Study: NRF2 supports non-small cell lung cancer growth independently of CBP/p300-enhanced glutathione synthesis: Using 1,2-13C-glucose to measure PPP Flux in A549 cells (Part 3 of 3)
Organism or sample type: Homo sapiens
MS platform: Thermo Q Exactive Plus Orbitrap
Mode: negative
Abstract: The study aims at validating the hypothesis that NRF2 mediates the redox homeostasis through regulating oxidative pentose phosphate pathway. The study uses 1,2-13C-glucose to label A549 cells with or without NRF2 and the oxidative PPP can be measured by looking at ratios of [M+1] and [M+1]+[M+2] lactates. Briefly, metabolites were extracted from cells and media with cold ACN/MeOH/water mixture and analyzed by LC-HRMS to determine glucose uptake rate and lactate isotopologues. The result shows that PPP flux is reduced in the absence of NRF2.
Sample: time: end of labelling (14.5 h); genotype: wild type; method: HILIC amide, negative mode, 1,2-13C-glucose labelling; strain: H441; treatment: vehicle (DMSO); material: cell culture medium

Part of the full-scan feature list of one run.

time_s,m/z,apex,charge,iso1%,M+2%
266,206.500,2.3e5,-,-,-
266,212.995,1.8e5,-,-,-
266,171.873,1.3e5,-,-,-
266,68.013,1.2e5,-,-,-
266,158.992,1.1e5,-,-,-
266,407.008,9.1e4,-,-,-
266,371.058,5.7e5,-,-,-
266,116.933,4.6e5,-,-,-
266,169.876,3.7e5,-,-,-
266,425.084,1.0e5,-,-,-
266,164.508,9.5e4,-,-,-
266,242.872,9.1e4,-,-,-
267,378.385,2.5e5,3,76,-
267,371.727,1.9e5,-,-,-
267,130.991,1.9e5,-,-,-
267,248.986,1.7e5,-,-,-
267,328.070,1.2e5,-,-,-
267,192.990,1.0e5,-,-,-
267,351.012,1.2e6,1,21,-
267,285.040,1.1e6,1,21,-
267,241.050,6.4e5,1,15,-
267,205.012,6.3e5,-,-,-
267,175.503,1.6e5,-,-,-
267,213.149,1.4e5,-,-,-
267,184.052,1.1e5,-,-,-
267,364.046,9.8e4,-,-,-
267,160.892,9.2e4,-,-,-
267,216.003,8.9e4,-,-,-
267,363.554,2.1e5,-,-,-
267,140.961,1.9e5,-,-,-
267,82.258,9.9e4,-,-,-
267,135.970,3.8e5,-,-,-
267,248.846,1.2e5,-,-,-
267,99.019,8.9e4,-,-,-
268,205.514,1.4e5,-,-,-
268,125.899,1.8e5,-,-,-
268,276.582,1.3e5,-,-,-
268,85.998,1.2e5,-,-,-
268,329.224,1.2e5,-,-,-
268,169.873,9.5e4,-,-,-
268,142.071,9.2e4,-,-,-
268,731.134,8.8e4,-,-,-
268,367.039,8.8e4,-,-,-
268,376.054,5.7e5,-,-,-
268,164.079,1.6e5,-,-,-
268,213.973,1.4e5,-,-,-
268,386.544,1.2e5,-,-,-
268,116.924,8.9e4,-,-,-
268,228.042,8.6e4,-,-,-
269,121.024,1.6e5,-,-,-
269,367.566,1.4e5,-,-,-
269,343.046,1.2e5,-,-,-
269,356.059,1.1e5,-,-,-
269,155.007,9.7e4,-,-,-
269,120.063,9.5e4,-,-,-
269,279.000,9.4e4,-,-,-
269,169.876,3.0e5,-,-,-
269,141.070,1.7e5,-,-,-
269,557.091,1.7e5,-,-,-
269,116.968,1.4e5,-,-,-
269,343.069,1.1e5,-,-,-
269,155.063,9.4e4,-,-,-
269,372.563,8.9e4,-,-,-
269,240.042,8.8e4,-,-,-
269,125.899,2.3e5,-,-,-
269,243.040,1.9e5,-,-,-
269,249.099,1.2e5,-,-,-
269,298.577,1.0e5,-,-,-
270,156.000,6.7e5,-,-,-
270,116.923,1.4e5,-,-,-
270,375.553,1.2e6,1,13,-
270,127.000,8.7e5,-,-,-
270,371.392,3.9e5,-,-,-
270,342.567,2.6e5,-,-,-
270,355.557,2.2e5,-,-,-
270,137.026,1.2e5,-,-,-
270,183.138,9.4e4,-,-,-
270,62.984,8.8e4,-,-,-
270,178.842,8.5e4,-,-,-
270,320.572,1.1e5,-,-,-
270,121.024,8.6e4,-,-,-
270,242.705,4.0e5,-,-,-
270,141.021,1.4e5,-,-,-
271,369.726,1.2e5,-,-,-
271,420.092,1.1e5,-,-,-
271,172.008,9.6e4,-,-,-
271,423.740,1.2e5,-,-,-
271,137.034,1.1e5,-,-,-
272,169.876,3.2e5,-,-,-
272,125.899,2.2e5,-,-,-
272,216.992,8.5e4,-,-,-
272,376.406,4.0e5,-,-,-
272,116.933,3.8e5,-,-,-
272,141.010,1.4e5,-,-,-
272,60.014,1.1e5,-,-,-
272,127.039,1.1e5,-,-,-
272,377.075,9.9e4,-,-,-
272,154.994,1.1e5,-,-,-
272,91.030,8.8e4,-,-,-
273,125.042,6.9e5,-,-,-
